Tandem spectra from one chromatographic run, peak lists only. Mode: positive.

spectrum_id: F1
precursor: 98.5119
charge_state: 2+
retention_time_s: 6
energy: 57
mz: [50.9296, 53.6102, 75.8756, 134.7768, 114.3833, 102.4640, 118.2725, 155.5301, 64.3045]
RelativeIntensity: [100, 97, 93, 90, 88, 85, 85, 85, 83]

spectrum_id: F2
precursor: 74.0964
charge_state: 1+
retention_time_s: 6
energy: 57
mz: [63.2652, 59.3234, 62.2140]
RelativeIntensity: [100, 83, 74]

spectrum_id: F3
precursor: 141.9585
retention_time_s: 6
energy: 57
mz: [84.2195, 50.8875, 52.8958, 110.7568, 123.5672, 120.6131, 50.7475, 126.6260, 54.0185, 57.7255, 53.9887, 50.7507]
RelativeIntensity: [100, 88, 88, 87, 86, 83, 82, 81, 74, 74, 73, 68]

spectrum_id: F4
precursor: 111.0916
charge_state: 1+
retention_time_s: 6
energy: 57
mz: [92.0404, 87.9126]
RelativeIntensity: [100, 89]

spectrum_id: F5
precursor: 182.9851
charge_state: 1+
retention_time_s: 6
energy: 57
mz: [106.3371, 58.4976, 75.7737]
RelativeIntensity: [100, 86, 84]

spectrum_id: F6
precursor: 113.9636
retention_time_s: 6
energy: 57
mz: [61.9472, 63.1997, 77.5253]
RelativeIntensity: [100, 95, 93]

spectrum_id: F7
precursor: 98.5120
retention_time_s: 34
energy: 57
mz: [95.0889, 72.0801, 50.3835, 69.3786, 65.8383]
RelativeIntensity: [100, 97, 88, 88, 87]

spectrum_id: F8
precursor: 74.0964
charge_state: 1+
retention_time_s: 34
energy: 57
mz: [53.2454, 57.2614, 65.0924, 64.2342, 63.9852]
RelativeIntensity: [100, 82, 80, 79, 73]

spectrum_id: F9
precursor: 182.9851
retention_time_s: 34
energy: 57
mz: [93.5656, 97.4703, 57.4680, 130.4184]
RelativeIntensity: [100, 92, 86, 83]

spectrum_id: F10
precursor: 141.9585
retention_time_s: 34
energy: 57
mz: [131.3632, 59.9912, 61.4764, 76.6781]
RelativeIntensity: [100, 92, 86, 86]

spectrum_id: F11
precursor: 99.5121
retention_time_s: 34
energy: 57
mz: [92.1273, 80.9589, 51.9153, 60.0765, 90.0765, 50.9640, 72.9301, 86.1204, 66.9202, 74.0106]
RelativeIntensity: [100, 76, 75, 74, 72, 67, 67, 66, 64, 60]

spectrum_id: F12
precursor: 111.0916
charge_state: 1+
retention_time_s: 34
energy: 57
mz: [59.6300, 72.8015, 71.8349, 56.9663, 56.4965]
RelativeIntensity: [100, 96, 93, 93, 82]

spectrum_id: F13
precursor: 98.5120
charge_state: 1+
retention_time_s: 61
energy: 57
mz: [87.0040, 72.9370, 56.9424, 57.9350, 90.9479, 77.9989, 55.9346, 96.0093, 78.0899]
RelativeIntensity: [100, 53, 40, 22, 17, 16, 15, 11, 10]

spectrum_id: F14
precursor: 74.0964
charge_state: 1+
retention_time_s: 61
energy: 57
mz: [74.0964]
RelativeIntensity: [100]

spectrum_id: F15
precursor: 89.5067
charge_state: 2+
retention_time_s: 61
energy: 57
mz: [113.9637, 87.0041, 72.9372, 131.9743, 77.9988, 108.9583, 55.9346, 99.9480, 96.0093, 75.4961]
RelativeIntensity: [100, 73, 42, 28, 14, 13, 8, 7, 6, 6]

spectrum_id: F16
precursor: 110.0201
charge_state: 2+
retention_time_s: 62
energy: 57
mz: [87.0041, 113.9638, 77.9988, 96.0094, 72.9371, 131.9740, 90.9482, 118.4192, 83.0422, 200.3317]
RelativeIntensity: [100, 44, 18, 16, 14, 11, 7, 4, 4, 4]

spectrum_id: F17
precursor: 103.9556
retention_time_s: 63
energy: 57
mz: [62.9292]
RelativeIntensity: [100]

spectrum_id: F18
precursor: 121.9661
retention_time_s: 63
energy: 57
mz: [62.9292, 121.9671, 104.8929, 62.9235]
RelativeIntensity: [100, 74, 65, 51]

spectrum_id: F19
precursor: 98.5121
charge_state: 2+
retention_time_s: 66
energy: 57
mz: [56.9424, 72.9372, 87.0040, 113.9636, 90.9477, 55.9345, 131.9741, 57.9349, 96.0095, 77.9988, 88.4811, 75.1067, 80.7655, 109.4971, 67.6182, 50.3184]
RelativeIntensity: [100, 76, 69, 59, 24, 21, 20, 16, 12, 11, 7, 7, 7, 6, 6, 5]

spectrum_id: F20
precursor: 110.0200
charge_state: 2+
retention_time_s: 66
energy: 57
mz: [87.0041, 113.9638, 77.9987, 72.9369, 131.9746, 96.0093, 98.5119, 128.0812, 220.2827, 66.4682, 63.4365, 157.3984, 184.7927, 87.5466, 82.5356, 157.7429, 60.4981]
RelativeIntensity: [100, 49, 25, 13, 12, 12, 11, 9, 7, 7, 7, 7, 7, 7, 7, 6, 6]

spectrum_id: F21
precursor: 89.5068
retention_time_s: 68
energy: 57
mz: [87.0041, 72.9372, 77.9988, 55.9347]
RelativeIntensity: [100, 70, 16, 14]

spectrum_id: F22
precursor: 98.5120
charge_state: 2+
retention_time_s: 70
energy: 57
mz: [56.9425, 72.9371, 87.0040, 113.9637, 55.9346, 90.9475, 57.9351, 131.9748, 77.9986, 57.9429, 73.9378, 116.9708, 165.8688, 160.8189, 96.0093, 82.0601]
RelativeIntensity: [100, 67, 56, 52, 22, 16, 13, 11, 8, 8, 7, 7, 7, 6, 6, 6]

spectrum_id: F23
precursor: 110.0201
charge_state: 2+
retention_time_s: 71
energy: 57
mz: [87.0041, 113.9637, 77.9989, 96.0093, 131.9744, 72.9372, 68.5540, 53.5505, 134.7435, 83.9803, 162.4695, 76.2053]
RelativeIntensity: [100, 48, 20, 15, 14, 12, 7, 6, 6, 6, 6, 5]

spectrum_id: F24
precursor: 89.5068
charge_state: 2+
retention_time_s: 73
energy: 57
mz: [113.9637, 87.0041, 72.9372, 131.9743, 77.9988, 108.9584, 55.9347, 75.4961, 96.0094, 99.9480, 98.5120, 87.5056]
RelativeIntensity: [100, 76, 39, 36, 13, 13, 8, 7, 7, 6, 5, 3]

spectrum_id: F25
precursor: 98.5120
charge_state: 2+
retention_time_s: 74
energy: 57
mz: [56.9424, 72.9371, 87.0039, 113.9633, 55.9346, 90.9476, 57.9350, 131.9742, 98.5122, 77.9987, 131.1384, 80.7379, 179.3864, 93.5688, 131.1204]
RelativeIntensity: [100, 70, 41, 37, 22, 22, 10, 9, 7, 6, 6, 6, 5, 5, 5]

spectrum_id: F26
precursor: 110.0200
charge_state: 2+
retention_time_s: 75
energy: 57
mz: [87.0041, 113.9638, 77.9987, 131.9737, 96.0093, 98.5116, 75.0873]
RelativeIntensity: [100, 42, 18, 15, 9, 8, 5]

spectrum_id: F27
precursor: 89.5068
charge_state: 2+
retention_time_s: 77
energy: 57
mz: [113.9637, 87.0041, 72.9372, 131.9742, 108.9583, 77.9988, 99.9481, 75.4961, 55.9346, 96.0093, 98.5119]
RelativeIntensity: [100, 74, 48, 34, 16, 13, 9, 8, 8, 7, 5]

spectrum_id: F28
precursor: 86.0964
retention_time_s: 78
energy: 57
mz: [86.0601, 86.0964]
RelativeIntensity: [100, 99]

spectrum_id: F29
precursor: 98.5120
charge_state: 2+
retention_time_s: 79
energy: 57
mz: [56.9424, 72.9371, 87.0039, 113.9636, 90.9480, 55.9345, 131.9739, 77.9987, 156.0334, 73.9378, 183.5826, 100.2553, 82.2950, 57.9346, 93.3483, 90.9530, 158.7521, 67.3329]
RelativeIntensity: [100, 61, 47, 43, 25, 15, 12, 8, 6, 6, 6, 6, 5, 5, 5, 5, 5, 5]

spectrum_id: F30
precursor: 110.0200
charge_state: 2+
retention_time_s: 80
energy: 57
mz: [87.0041, 113.9639, 72.9371, 77.9989, 131.9742, 96.0094, 90.9477, 52.4664, 55.8777]
RelativeIntensity: [100, 45, 19, 19, 18, 18, 9, 7, 6]

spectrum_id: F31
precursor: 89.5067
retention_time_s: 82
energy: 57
mz: [87.0041, 72.9372, 77.9988, 55.9346]
RelativeIntensity: [100, 71, 17, 14]

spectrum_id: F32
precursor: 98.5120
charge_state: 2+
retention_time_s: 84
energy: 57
mz: [87.0041, 56.9424, 113.9635, 72.9372, 90.9479, 77.9990, 131.9743, 55.9345, 118.4188, 93.5670, 127.8773, 85.9715, 78.5893, 77.4073, 66.0020]
RelativeIntensity: [100, 99, 84, 77, 26, 20, 19, 14, 12, 10, 10, 10, 9, 9, 8]

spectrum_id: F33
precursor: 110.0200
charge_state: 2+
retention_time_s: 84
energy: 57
mz: [87.0041, 113.9638, 77.9991, 72.9373, 131.9747, 96.0098, 98.5118, 90.9477, 104.8961, 77.4218, 89.5234, 66.8924, 118.4276, 197.0756, 129.2113, 79.4780, 71.4806, 76.8804]
RelativeIntensity: [100, 56, 25, 21, 20, 10, 8, 8, 7, 6, 6, 6, 6, 6, 6, 6, 6, 5]

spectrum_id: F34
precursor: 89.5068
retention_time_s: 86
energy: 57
mz: [87.0041, 72.9372, 77.9988, 55.9346, 72.0444]
RelativeIntensity: [100, 53, 17, 12, 7]

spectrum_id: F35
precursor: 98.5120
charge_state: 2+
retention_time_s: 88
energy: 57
mz: [56.9424, 72.9371, 87.0040, 113.9635, 90.9477, 55.9346, 131.9741, 108.9581, 77.9985, 57.9428, 57.9351, 73.9376, 134.7508, 88.0111, 117.4075, 68.9941, 54.6031]
RelativeIntensity: [100, 69, 59, 42, 27, 22, 12, 6, 6, 6, 4, 4, 4, 4, 4, 3, 3]

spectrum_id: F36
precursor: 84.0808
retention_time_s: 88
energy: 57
mz: [84.0808, 56.0498]
RelativeIntensity: [100, 61]

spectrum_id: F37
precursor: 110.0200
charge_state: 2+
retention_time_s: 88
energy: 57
mz: [87.0040, 113.9636, 72.9374, 77.9989, 131.9743, 96.0097, 87.5053, 98.5121, 90.9475, 154.6747, 63.4358, 89.2901, 119.9927, 118.4206, 55.9347, 75.2497, 69.4382, 52.6715]
RelativeIntensity: [100, 50, 18, 17, 15, 12, 9, 8, 7, 6, 6, 6, 6, 6, 5, 5, 5, 5]

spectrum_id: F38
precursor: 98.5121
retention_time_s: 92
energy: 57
mz: [56.9425, 72.9372, 90.9478, 87.0041, 55.9346, 57.9351, 57.9430, 73.9377, 77.9988]
RelativeIntensity: [100, 86, 33, 31, 28, 8, 4, 4, 4]

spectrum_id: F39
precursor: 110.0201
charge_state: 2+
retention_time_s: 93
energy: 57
mz: [87.0041, 113.9638, 96.0091, 77.9988, 72.9371, 131.9742, 187.5520, 111.6059, 79.6370, 129.2189]
RelativeIntensity: [100, 49, 18, 17, 17, 16, 7, 7, 6, 6]

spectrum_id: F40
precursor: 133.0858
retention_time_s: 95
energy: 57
mz: [91.9035, 90.9033, 118.0521, 98.9833, 92.9007]
RelativeIntensity: [100, 94, 30, 28, 26]

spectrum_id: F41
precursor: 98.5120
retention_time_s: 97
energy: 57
mz: [56.9424, 72.9372, 87.0041, 90.9478, 55.9346, 57.9351, 57.9430, 96.0097, 73.9375, 77.9989]
RelativeIntensity: [100, 73, 28, 25, 24, 11, 5, 5, 4, 4]

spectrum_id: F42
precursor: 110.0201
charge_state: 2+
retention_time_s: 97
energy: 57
mz: [87.0041, 113.9634, 131.9746, 77.9989, 72.9373, 90.9480, 71.8271, 104.9035, 185.1386, 179.3992, 196.1840, 113.2104, 61.8468, 98.5122, 90.8568, 75.4719]
RelativeIntensity: [100, 40, 14, 14, 9, 7, 5, 5, 5, 4, 4, 4, 4, 4, 4, 4]

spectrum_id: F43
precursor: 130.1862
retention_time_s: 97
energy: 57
mz: [57.0701, 74.0965, 53.0025]
RelativeIntensity: [100, 80, 3]

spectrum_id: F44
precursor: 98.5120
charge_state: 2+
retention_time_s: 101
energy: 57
mz: [56.9424, 72.9371, 113.9638, 87.0041, 90.9476, 55.9350, 131.9747, 57.9353, 104.9086, 77.9992, 57.9434, 66.2021, 117.4605, 124.2204]
RelativeIntensity: [100, 83, 32, 29, 27, 21, 11, 10, 6, 5, 5, 4, 4, 4]

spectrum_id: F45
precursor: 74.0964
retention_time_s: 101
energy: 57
mz: [74.0964, 57.0701]
RelativeIntensity: [100, 7]

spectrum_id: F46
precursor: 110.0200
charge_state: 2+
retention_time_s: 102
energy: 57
mz: [87.0041, 113.9635, 131.9743, 77.9988, 72.9373, 90.9480, 96.0095, 98.5121, 64.5681, 56.3060, 144.0336, 86.0286, 148.5723, 55.6016, 99.9485, 55.9348, 186.7118, 50.0918]
RelativeIntensity: [100, 46, 18, 18, 15, 12, 11, 4, 4, 4, 4, 4, 4, 4, 4, 4, 3, 3]

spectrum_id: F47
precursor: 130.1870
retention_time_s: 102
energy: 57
mz: [57.0701, 74.0964, 53.0024]
RelativeIntensity: [100, 95, 4]

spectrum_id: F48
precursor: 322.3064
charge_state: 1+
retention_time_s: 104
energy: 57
mz: [130.1590, 74.0965, 57.0700]
RelativeIntensity: [100, 5, 5]

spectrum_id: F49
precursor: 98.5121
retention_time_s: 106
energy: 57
mz: [56.9425, 72.9372, 90.9477, 87.0040, 55.9346, 57.9348, 73.9377, 77.9986]
RelativeIntensity: [100, 84, 43, 41, 32, 10, 7, 6]

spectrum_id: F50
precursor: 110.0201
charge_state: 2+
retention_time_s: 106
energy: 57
mz: [87.0041, 113.9637, 131.9740, 72.9371, 77.9986, 90.9477, 136.5339, 80.8381, 66.4915, 73.8487, 85.9842, 104.9004]
RelativeIntensity: [100, 49, 16, 16, 14, 8, 6, 6, 6, 6, 5, 5]

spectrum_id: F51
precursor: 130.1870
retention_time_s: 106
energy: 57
mz: [57.0701, 74.0965]
RelativeIntensity: [100, 66]

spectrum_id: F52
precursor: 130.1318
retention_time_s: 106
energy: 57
mz: [57.0701, 74.0965, 53.0025]
RelativeIntensity: [100, 83, 3]

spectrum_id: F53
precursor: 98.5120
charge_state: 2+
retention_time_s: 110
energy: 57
mz: [56.9425, 72.9372, 87.0041, 113.9636, 90.9477, 55.9348, 57.9350, 131.9742, 108.9582, 77.9987, 81.0698, 73.9376, 86.4603, 84.6571, 67.0974, 159.7474]
RelativeIntensity: [100, 77, 42, 37, 30, 18, 11, 9, 8, 7, 7, 6, 6, 6, 5, 4]

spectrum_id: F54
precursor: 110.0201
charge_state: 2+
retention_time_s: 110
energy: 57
mz: [87.0041, 113.9637, 77.9986, 131.9744, 72.9370, 90.9472, 98.5122, 96.0095, 210.5299, 154.6713, 67.9960, 77.6757, 55.9346, 84.3813, 71.2894]
RelativeIntensity: [100, 38, 17, 15, 10, 6, 6, 6, 4, 4, 4, 4, 4, 4, 3]

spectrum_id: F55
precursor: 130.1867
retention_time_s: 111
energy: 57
mz: [57.0701, 74.0965]
RelativeIntensity: [100, 87]

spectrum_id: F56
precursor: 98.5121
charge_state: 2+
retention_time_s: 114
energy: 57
mz: [56.9425, 72.9373, 113.9638, 90.9477, 87.0041, 55.9347, 57.9350, 131.9746, 57.9429, 77.9991, 108.9581, 92.9470, 89.1871, 181.1716, 180.7482, 84.7987, 64.6034, 88.8440]
RelativeIntensity: [100, 90, 45, 43, 31, 24, 15, 11, 11, 9, 7, 6, 6, 6, 6, 6, 5, 5]

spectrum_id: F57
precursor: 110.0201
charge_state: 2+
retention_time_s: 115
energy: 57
mz: [87.0041, 113.9634, 77.9988, 131.9743, 96.0097, 98.5123, 72.9371, 75.4960, 77.1600, 192.2657, 57.6493, 128.7657, 120.3109, 80.4333]
RelativeIntensity: [100, 39, 16, 15, 14, 8, 8, 6, 6, 6, 6, 6, 6, 6]

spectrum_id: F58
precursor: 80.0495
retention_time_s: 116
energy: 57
mz: [80.0495, 53.0389]
RelativeIntensity: [100, 4]

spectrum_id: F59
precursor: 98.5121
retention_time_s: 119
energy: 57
mz: [56.9424, 72.9372, 87.0041, 90.9476, 55.9347, 57.9350, 77.9988, 84.0153, 61.0097]
RelativeIntensity: [100, 100, 48, 35, 30, 18, 9, 7, 6]

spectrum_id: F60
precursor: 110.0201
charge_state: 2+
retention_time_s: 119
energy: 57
mz: [87.0041, 113.9637, 131.9742, 77.9986, 72.9375, 90.9479, 96.0098, 98.5119, 83.2563]
RelativeIntensity: [100, 44, 17, 15, 14, 11, 9, 5, 4]

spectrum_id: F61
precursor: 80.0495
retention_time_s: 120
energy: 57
mz: [80.0495, 53.0388]
RelativeIntensity: [100, 4]

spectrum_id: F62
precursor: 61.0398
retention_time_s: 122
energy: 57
mz: [61.0398, 51.0521, 50.3293, 54.9541]
RelativeIntensity: [100, 2, 2, 2]

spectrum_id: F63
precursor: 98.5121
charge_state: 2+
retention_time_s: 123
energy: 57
mz: [56.9425, 72.9372, 87.0041, 90.9479, 113.9641, 55.9347, 131.9743, 57.9351, 114.0454, 59.7462, 147.3735, 60.5881, 188.2308, 62.8661]
RelativeIntensity: [100, 81, 35, 28, 27, 25, 15, 15, 6, 6, 6, 5, 5, 5]

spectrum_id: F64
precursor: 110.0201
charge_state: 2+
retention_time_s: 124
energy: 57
mz: [87.0041, 113.9635, 131.9747, 72.9372, 77.9989, 96.0094, 98.5123, 54.0493, 209.6782, 89.5068, 75.1664, 167.6496, 197.4046]
RelativeIntensity: [100, 42, 17, 16, 15, 13, 8, 7, 7, 6, 6, 6, 6]

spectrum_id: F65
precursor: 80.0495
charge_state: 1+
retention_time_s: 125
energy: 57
mz: [80.0495, 53.0389]
RelativeIntensity: [100, 4]

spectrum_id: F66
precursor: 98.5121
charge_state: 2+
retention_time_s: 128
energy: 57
mz: [56.9424, 72.9372, 90.9477, 87.0042, 113.9639, 55.9347, 57.9350, 131.9751, 91.3001, 151.5047, 77.9986, 108.9590, 57.4651, 91.2939, 118.3705, 74.1605, 150.0613, 54.7665]
RelativeIntensity: [100, 91, 33, 28, 22, 19, 15, 8, 7, 7, 7, 7, 7, 6, 6, 6, 6, 6]

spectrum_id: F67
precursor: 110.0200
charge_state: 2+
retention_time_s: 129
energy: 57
mz: [87.0040, 113.9639, 131.9744, 96.0096, 90.9479, 72.9372, 77.9988, 98.5120, 73.0518, 75.9495, 107.6171, 73.3896]
RelativeIntensity: [100, 43, 15, 13, 10, 10, 9, 6, 6, 4, 4, 4]

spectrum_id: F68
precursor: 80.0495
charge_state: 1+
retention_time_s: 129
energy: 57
mz: [80.0495, 53.0389]
RelativeIntensity: [100, 4]

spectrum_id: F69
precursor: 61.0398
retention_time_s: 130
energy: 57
mz: [61.0398]
RelativeIntensity: [100]

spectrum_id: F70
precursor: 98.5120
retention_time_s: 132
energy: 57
mz: [56.9424, 72.9371, 87.0040, 55.9346, 90.9478, 57.9349, 81.0699, 57.9431]
RelativeIntensity: [100, 72, 29, 25, 24, 20, 9, 7]

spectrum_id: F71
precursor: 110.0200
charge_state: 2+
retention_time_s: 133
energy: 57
mz: [87.0041, 113.9636, 77.9989, 131.9747, 72.9374, 96.0096, 98.5122, 154.6795, 210.0067, 119.9517, 66.5137, 84.7871, 201.7371, 138.1601]
RelativeIntensity: [100, 45, 18, 15, 13, 7, 7, 6, 6, 6, 5, 5, 5, 5]

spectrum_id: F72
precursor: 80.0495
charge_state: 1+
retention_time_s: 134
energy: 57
mz: [80.0495, 53.0388]
RelativeIntensity: [100, 3]

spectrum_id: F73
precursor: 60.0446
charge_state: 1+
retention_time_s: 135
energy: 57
mz: [60.0446, 60.0810]
RelativeIntensity: [100, 11]

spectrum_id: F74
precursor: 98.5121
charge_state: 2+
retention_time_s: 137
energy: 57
mz: [56.9424, 72.9372, 87.0044, 90.9475, 113.9637, 55.9346, 57.9350, 73.9380, 111.0508, 161.1241, 87.0094, 109.0705, 116.2741, 85.8892, 184.5094, 123.3051, 71.6788, 50.6167]
RelativeIntensity: [100, 83, 44, 30, 30, 20, 16, 10, 9, 9, 9, 8, 7, 7, 7, 7, 7, 7]

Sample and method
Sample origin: Homo sapiens; Rickettsia parkeri
MS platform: Thermo Q Exactive HF hybrid Orbitrap
Treatment: Rickettsia parkeri infection
Material: A549 cells
Time: 4 days
Strain: A549
Sample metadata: genotype: Rickettsia parkeri & human
Data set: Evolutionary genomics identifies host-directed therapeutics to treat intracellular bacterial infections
